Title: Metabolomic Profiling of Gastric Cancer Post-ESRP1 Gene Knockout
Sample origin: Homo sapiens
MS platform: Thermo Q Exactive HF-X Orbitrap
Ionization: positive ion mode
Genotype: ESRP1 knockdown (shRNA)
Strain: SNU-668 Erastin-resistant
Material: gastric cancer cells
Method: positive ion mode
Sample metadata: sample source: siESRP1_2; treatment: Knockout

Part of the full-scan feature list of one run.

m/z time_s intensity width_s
551.318 385 1.2e6 7
293.284 385 1.1e6 17
282.196 385 1.1e6 8
233.226 385 1.0e6 3
339.289 385 6.8e6 5
466.337 385 3.2e6 14
173.078 385 2.8e6 24
84.068 385 2.3e6 5
313.273 385 2.0e6 5
570.456 385 1.9e6 5
528.497 385 1.9e6 5
744.589 385 1.4e6 4
536.522 385 1.3e6 2
223.205 385 1.1e6 2
237.221 386 9.3e6 3
454.292 386 8.5e6 3
476.274 386 2.9e6 3
503.293 386 1.9e6 4
402.320 386 1.4e6 2
215.125 386 1.2e6 8
824.555 386 1.2e6 6
269.201 386 1.0e6 7
87.399 386 8.0e5 5
407.276 386 5.7e6 3
385.292 386 3.7e6 2
371.162 386 2.5e6 6
82.945 386 2.1e6 18
349.183 386 9.1e5 5
533.503 387 1.1e7 3
219.210 387 5.8e6 6
484.471 387 3.7e6 6
393.297 387 2.9e6 7
341.265 387 1.5e6 5
518.263 387 1.5e6 2
482.404 387 1.4e6 2
157.122 387 1.3e6 9
808.581 387 4.7e6 12
429.384 387 2.7e6 11
200.164 387 2.2e6 5
490.373 387 1.9e6 4
147.117 387 1.2e7 4
100.076 387 7.0e6 4
207.174 387 6.2e6 4
151.112 387 3.5e6 4
82.074 387 2.1e6 4
221.226 387 2.0e6 4
443.334 387 1.8e6 6
340.293 387 1.8e6 3
385.178 387 1.7e6 5
196.206 387 1.5e6 2
140.115 387 1.4e6 7
210.185 388 1.4e7 4
196.169 388 1.1e7 4
123.117 388 9.6e6 4
133.101 388 9.3e6 3
302.245 388 8.3e6 4
182.154 388 8.2e6 4
93.070 388 7.7e6 4
165.164 388 7.7e6 3
179.179 388 6.9e6 4
181.158 388 5.9e6 4
97.065 388 5.7e6 15
70.065 388 5.7e6 4
168.138 388 5.1e6 4
154.123 388 4.5e6 3
177.164 388 4.3e6 4
203.179 388 3.2e6 5
70.066 388 3.2e6 4
329.166 388 1.8e6 7
233.131 388 1.8e6 2
298.222 388 1.7e6 11
370.159 388 1.7e6 3
455.336 388 1.3e6 4
136.120 388 1.3e6 3
175.148 388 1.2e7 4
163.148 388 1.2e7 3
121.101 388 1.2e7 16
161.132 388 1.0e7 4
238.216 388 9.5e6 4
189.164 388 7.7e6 4
137.132 388 6.3e6 4
179.143 388 6.1e6 4
153.127 388 5.4e6 4
167.143 388 5.3e6 4
262.252 388 4.7e6 4
79.055 388 4.1e6 4
165.127 388 4.1e6 4
137.096 388 3.8e6 4
221.190 388 3.8e6 4
477.318 388 3.6e6 5
439.341 388 3.4e6 5
86.097 388 2.7e6 12
97.101 388 2.4e6 5
131.086 388 2.4e6 4
83.049 388 2.1e6 9
123.080 388 1.9e6 3
511.302 388 1.7e6 4
191.179 388 1.6e6 3
279.029 388 1.5e6 2
126.091 388 1.5e6 3
316.230 388 1.4e6 4
495.308 388 1.3e6 4
129.102 388 1.3e6 14
675.542 389 1.1e7 5
479.333 389 7.6e6 6
193.159 389 5.6e6 4
151.148 389 4.9e6 4
140.107 389 2.9e6 4
106.065 389 2.4e6 4
98.984 389 1.8e6 12
589.566 389 1.6e6 3
472.365 389 1.5e6 10
103.125 389 1.5e6 16
476.253 389 2.8e6 2
744.552 389 2.0e6 9
516.294 389 2.0e6 3
363.225 389 2.0e6 22
253.240 389 1.6e6 3
90.055 389 1.5e6 3
199.169 389 1.5e6 3
89.071 389 1.3e6 4
460.279 390 1.4e7 3
518.321 390 1.3e7 3
544.337 390 1.1e7 5
342.300 390 7.4e6 3
369.260 390 7.2e6 4
364.282 390 4.8e6 2
383.276 390 4.1e6 3
556.529 390 3.2e6 4
534.295 390 3.1e6 6
413.265 390 2.6e6 9
482.261 390 2.1e6 3
144.175 390 1.1e6 11
464.313 390 1.2e7 3
806.569 390 1.0e7 4
512.503 390 1.0e7 3
752.519 390 9.5e6 11
163.072 390 9.2e6 3
339.237 390 8.9e6 33
701.558 390 7.2e6 6
184.073 390 6.3e6 9
251.161 390 5.0e6 3
281.195 390 4.6e6 34
560.310 390 3.5e6 3
179.104 390 3.1e6 3
486.295 390 3.0e6 2
718.572 390 2.4e6 12
193.119 390 2.2e6 2
319.151 390 2.2e6 22
528.498 390 1.4e6 3
130.086 390 1.2e6 2
150.027 390 1.1e6 2
84.508 390 1.1e6 6
416.311 390 1.0e6 2
171.149 390 8.6e5 3
459.307 391 2.9e6 3
360.256 391 2.8e6 2
84.085 391 2.6e6 2
295.187 391 2.4e6 2
81.171 391 1.3e6 3
535.519 391 1.4e7 2
282.222 391 1.0e7 2
435.307 391 2.6e6 3
110.020 391 1.9e6 2
391.283 391 1.8e6 15
477.391 391 1.8e6 6
83.069 391 1.4e6 2
297.290 392 1.1e7 2
316.320 392 5.0e6 1
326.305 392 2.6e6 2
324.289 392 1.9e6 2
475.324 392 1.9e6 3
103.095 392 1.6e6 3
228.196 392 3.1e6 6
149.132 393 1.3e7 5
107.086 393 1.0e7 6
111.081 393 6.2e6 6
678.505 393 4.2e6 6
223.205 393 3.5e6 6
111.117 393 2.7e6 3
80.131 393 1.9e6 5
70.570 393 6.9e6 5
177.164 393 6.2e6 5
125.096 393 4.8e6 6
264.268 393 4.5e6 5
195.174 393 3.3e6 7
70.821 393 2.4e6 5
70.569 394 1.0e7 6
191.179 394 6.3e6 4
240.268 394 5.3e6 4
768.492 394 4.8e6 6
209.190 394 4.7e6 5
581.398 394 4.4e6 2
726.503 394 4.3e6 5
86.060 394 3.6e6 4
452.312 394 3.6e6 3
70.820 394 2.6e6 5
482.323 394 9.0e6 4
153.127 394 4.9e6 4
299.305 394 4.4e6 4
281.030 394 3.3e6 4
283.536 394 3.1e6 2
198.221 394 2.8e6 4
303.054 394 2.2e6 7
80.062 394 1.8e6 7
136.021 395 1.7e6 26
481.349 395 5.2e6 4
291.268 395 3.6e6 3
205.195 395 3.5e6 6
140.115 395 2.2e6 3
382.203 395 2.1e6 6
72.045 395 2.0e6 5
242.247 395 1.5e6 5
90.055 395 1.5e6 7
282.372 396 9.1e6 1
458.383 396 3.5e6 11
798.539 396 2.7e6 14
84.067 396 2.4e6 7
427.361 396 2.0e6 7
179.179 396 1.3e6 5
565.363 396 3.4e6 2
769.495 396 1.7e6 5
540.534 396 1.7e6 7
261.221 396 1.5e6 7
270.279 397 8.4e6 3
379.281 397 5.1e6 4
501.375 397 3.2e6 4
302.305 397 3.0e6 7
357.299 397 2.2e6 4
147.117 397 1.6e6 4
282.368 397 1.3e7 2
782.567 397 8.5e6 20
282.185 397 4.3e6 2
425.214 397 3.3e6 12
84.095 397 2.8e6 14
115.095 397 2.0e6 10
781.555 397 1.5e6 7
296.294 398 9.2e6 3
369.260 398 3.4e6 19
84.078 398 2.1e6 8
167.154 398 1.8e6 7
79.076 398 1.6e6 11
809.585 398 1.3e6 6
734.568 398 5.4e6 10
465.353 398 4.0e6 12
778.534 398 4.0e6 7
832.582 398 2.0e6 4
302.245 398 1.5e6 10
103.095 398 1.5e6 3
122.126 398 1.4e6 16
165.164 398 8.7e5 2
82.066 399 1.2e7 13
806.567 399 2.6e6 7
488.310 399 2.6e6 3
339.289 399 2.1e6 7
246.229 399 2.0e6 5
116.071 399 2.0e6 55
85.078 399 1.9e6 3
210.185 399 1.6e6 4
98.984 399 1.2e6 3
84.067 399 2.6e6 8
487.296 399 1.6e6 7
280.162 399 1.3e6 7
403.231 399 1.2e6 2
103.134 399 9.8e5 5
337.234 400 2.6e6 16
509.278 400 2.2e6 6
404.206 400 2.0e6 10
303.055 400 1.5e6 10
427.395 400 1.2e6 5
478.323 400 9.8e5 5
209.081 400 9.9e6 3
454.292 400 4.5e6 3
121.029 400 4.4e6 3
167.034 400 3.1e6 3
190.050 400 2.0e6 3
480.340 400 1.1e6 7
111.020 400 1.1e6 11
565.566 401 1.1e7 2
191.070 401 5.9e6 3
783.570 401 3.9e6 21
297.101 401 3.3e6 9
323.294 401 2.2e6 9
330.336 401 1.8e6 10
410.165 401 1.8e6 5
638.570 401 1.4e6 5
72.045 401 8.3e5 3
289.292 401 8.0e5 3
268.193 401 7.9e5 4
275.273 401 8.8e6 4
415.309 401 6.7e6 37
589.565 401 4.6e6 4
362.241 401 3.5e6 17
325.321 401 3.2e6 2
477.391 401 2.1e6 12
581.399 401 1.3e6 6
241.235 401 1.2e6 7
371.315 401 1.1e7 3
593.596 401 8.3e6 3
128.143 401 5.3e6 56
381.297 401 2.3e6 3
282.197 401 2.3e6 4
643.525 401 2.1e6 6
388.341 401 2.1e6 3
103.125 401 2.1e6 21
77.576 401 1.9e6 4
170.066 401 1.8e6 4
466.356 401 1.2e6 7
237.221 401 1.0e6 3
828.550 401 9.9e5 5
449.287 401 9.0e5 5
409.270 402 4.9e6 3
332.292 402 3.7e6 3
336.326 402 2.8e6 3
357.267 402 2.7e6 3
142.159 402 2.4e6 17
84.084 402 2.3e6 5
335.219 402 1.6e6 7
807.570 402 1.4e6 7
206.139 402 1.1e6 5
101.060 402 2.3e6 2
227.175 402 1.3e6 14
305.264 402 1.2e6 4
388.253 402 1.1e6 14
302.144 403 1.4e6 12
482.359 403 1.3e6 5
246.229 403 1.1e6 7
409.328 403 1.1e6 5
282.190 403 4.1e6 3
225.196 403 1.3e6 4
399.325 403 8.4e5 4
88.115 404 1.5e6 4
249.185 404 1.2e6 31
212.839 404 8.8e5 10
266.243 404 7.6e5 4
112.896 404 6.8e6 6
282.365 404 3.1e6 6
102.124 404 2.2e6 6
357.299 404 1.2e6 5
94.045 405 2.9e6 7
148.097 405 1.2e6 16
205.097 405 1.1e6 14
210.185 405 8.6e5 5
114.074 405 1.4e6 14
449.323 405 1.4e6 3
90.055 405 1.3e6 8
766.534 406 2.4e6 8
188.070 406 1.5e6 10
299.175 406 1.4e6 8
419.314 406 1.1e6 10
782.509 406 1.1e6 5
196.865 406 1.1e6 9
269.172 406 8.2e5 5
401.341 406 7.2e6 3
524.370 406 4.9e6 4
744.552 406 4.9e6 5
441.297 406 2.2e6 5
282.255 406 1.7e6 6
367.335 406 1.6e6 3
689.558 406 1.6e6 6
711.540 406 1.1e6 5
89.071 406 1.0e6 7
481.261 406 9.3e5 9
208.918 406 8.4e5 3
139.988 406 8.4e5 9
138.906 406 8.4e5 12
89.116 407 6.9e6 42
546.352 407 3.8e6 4
562.326 407 1.5e6 4
719.540 407 1.3e6 5
389.250 407 1.1e6 20
223.884 407 1.1e6 9
833.240 407 1.1e6 12
521.380 407 8.6e5 3
154.042 407 7.6e6 11
102.110 407 1.2e6 4
161.096 407 9.4e5 9
434.339 407 9.1e5 9
173.078 408 4.9e6 53
808.584 408 4.8e6 10
653.440 408 3.4e6 3
670.467 408 2.9e6 2
675.422 408 2.5e6 5
182.985 408 2.4e6 20
740.518 408 1.7e6 6
691.396 408 2.6e6 4
165.925 408 1.5e6 10
299.813 408 1.2e6 11
846.539 408 1.1e6 8
421.328 408 1.0e6 3
718.537 408 2.8e6 7
102.124 408 2.4e6 9
281.164 408 1.0e6 11
88.109 408 8.7e5 3
429.318 408 8.5e5 7
536.164 408 8.4e5 9
140.903 408 7.9e5 5
830.567 409 3.0e6 8
151.035 409 1.9e6 18
453.343 409 1.8e6 12
